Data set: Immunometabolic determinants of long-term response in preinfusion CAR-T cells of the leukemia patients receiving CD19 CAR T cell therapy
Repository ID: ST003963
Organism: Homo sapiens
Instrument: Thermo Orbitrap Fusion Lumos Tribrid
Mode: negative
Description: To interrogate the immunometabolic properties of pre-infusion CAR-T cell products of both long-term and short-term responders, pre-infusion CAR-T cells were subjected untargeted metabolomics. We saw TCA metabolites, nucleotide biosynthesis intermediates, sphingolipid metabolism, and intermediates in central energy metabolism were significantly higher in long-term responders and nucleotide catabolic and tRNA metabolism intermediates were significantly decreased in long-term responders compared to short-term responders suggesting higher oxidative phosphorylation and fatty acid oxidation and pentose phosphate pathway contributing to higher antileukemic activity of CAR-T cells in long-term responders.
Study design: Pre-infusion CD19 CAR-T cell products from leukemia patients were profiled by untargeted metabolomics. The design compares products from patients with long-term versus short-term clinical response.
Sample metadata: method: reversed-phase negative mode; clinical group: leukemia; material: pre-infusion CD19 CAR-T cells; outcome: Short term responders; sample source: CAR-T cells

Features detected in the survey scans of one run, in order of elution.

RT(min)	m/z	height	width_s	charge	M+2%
4.49	271.9671	5.5e4	3	-	-
4.49	183.0606	5.3e4	3	-	-
4.50	112.9857	2.6e5	2	-	-
4.50	151.3256	5.9e4	3	-	-
4.51	117.0195	9.6e4	10	-	-
4.51	240.9668	4.4e4	6	-	-
4.52	295.9933	1.9e5	6	-	-
4.52	111.0201	9.2e4	6	1	-
4.58	126.9053	3.3e5	34	-	-
4.58	135.0508	7.4e4	39	-	-
4.59	127.0152	1.2e5	18	-	-
4.59	128.0356	9.5e4	8	1	-
4.62	122.0250	9.7e4	12	-	-
4.66	202.0562	1.2e5	5	-	-
4.69	124.1222	4.8e4	4	-	-
4.70	166.1328	3.4e5	3	1	-
4.72	129.0196	7.2e4	11	-	-
4.72	125.0359	4.9e4	22	-	-
4.80	199.8064	2.1e5	34	-	-
4.80	144.9237	1.0e5	47	-	-
4.80	115.9209	9.5e4	86	-	-
4.81	100.9338	5.7e4	63	-	-
4.81	109.0409	5.4e4	32	-	-
4.82	387.0257	1.1e5	3	1	-
4.82	404.0157	6.5e4	3	-	-
4.83	125.0359	5.6e4	7	-	-
4.86	171.0125	1.3e5	4	1	-
4.87	127.0151	1.2e5	4	-	-
4.87	122.0250	9.8e4	6	-	-
4.92	208.9840	5.8e4	41	-	-
4.94	141.0308	7.7e4	39	-	-
4.95	128.0355	1.0e5	3	-	-
4.95	125.0359	6.2e4	10	-	-
4.96	137.0359	8.1e4	115	1	-
4.96	116.0355	6.3e4	112	-	-
5.01	111.0202	1.1e5	31	-	-
5.01	201.6852	7.5e4	9	-	-
5.02	205.8390	3.1e5	45	-	-
5.02	145.9311	3.0e5	47	-	-
5.02	190.9289	3.0e5	61	-	-
5.02	112.9994	2.2e5	82	-	-
5.02	157.0509	1.2e5	7	1	-
5.02	122.0249	9.9e4	91	-	-
5.02	127.8704	9.2e4	45	-	-
5.02	198.9377	7.8e4	41	-	-
5.02	135.0508	7.6e4	101	-	-
5.02	241.0848	7.4e4	3	-	-
5.02	135.9022	5.8e4	37	-	-
5.02	201.0790	4.7e4	8	-	-
5.03	202.0900	2.3e5	21	-	-
5.03	233.9310	7.8e4	46	-	-
5.04	352.8540	7.6e4	39	-	-
5.04	239.9032	7.4e4	42	-	-
5.04	202.4718	5.6e4	5	-	-
5.04	808.3125	4.6e4	9	-	-
5.05	215.8686	3.0e5	42	-	-
5.05	207.8363	3.0e5	46	-	-
5.05	165.0196	2.9e5	7	1	-
5.05	225.8975	1.9e5	42	-	-
5.05	307.8563	6.6e4	42	-	-
5.05	197.9036	4.6e4	43	-	-
5.06	146.9389	2.0e5	56	-	-
5.06	217.8656	2.0e5	42	-	-
5.06	125.8734	1.4e5	43	-	-
5.07	126.9052	2.0e5	6	-	-
5.07	121.0297	1.3e5	14	1	-
5.07	225.0077	9.0e4	3	-	-
5.07	173.9264	6.2e4	50	-	-
5.07	129.9366	5.3e4	47	-	-
5.09	159.0666	2.1e5	11	1	-
5.09	202.0477	7.0e4	9	-	-
5.09	227.8945	5.8e4	41	-	-
5.09	127.0767	5.5e4	15	-	-
5.09	420.8415	5.3e4	41	-	-
5.09	114.9342	4.7e4	52	-	-
5.09	137.0246	4.7e4	49	-	-
5.12	201.6824	6.4e4	12	-	-
5.13	202.0612	2.0e5	15	-	-
5.14	257.0493	7.7e4	3	-	-
5.14	199.0989	6.5e4	7	-	-
5.15	129.0196	7.9e4	50	-	-
5.16	117.9288	1.3e5	49	-	-
5.16	215.0925	1.2e5	13	-	-
5.16	128.0355	1.1e5	42	-	-
5.16	157.8633	1.1e5	42	-	-
5.16	209.8335	1.0e5	45	-	-
5.16	159.8604	6.2e4	40	-	-
5.19	202.0995	9.2e4	7	-	-
5.19	202.0485	4.6e4	2	-	-
5.21	514.3247	7.7e4	3	1	-
5.22	186.1139	3.0e5	3	1	-
5.22	497.3348	1.0e5	3	1	-
5.22	192.9294	4.5e4	44	-	-
5.23	185.0822	6.9e4	15	1	-
5.24	247.1188	6.4e4	3	-	-
5.25	129.0559	8.8e4	12	-	-
5.25	123.9466	5.4e4	50	-	-
5.26	273.0982	2.0e5	6	1	-
5.28	417.0363	5.7e4	3	-	-
5.28	209.0452	5.2e4	3	-	-
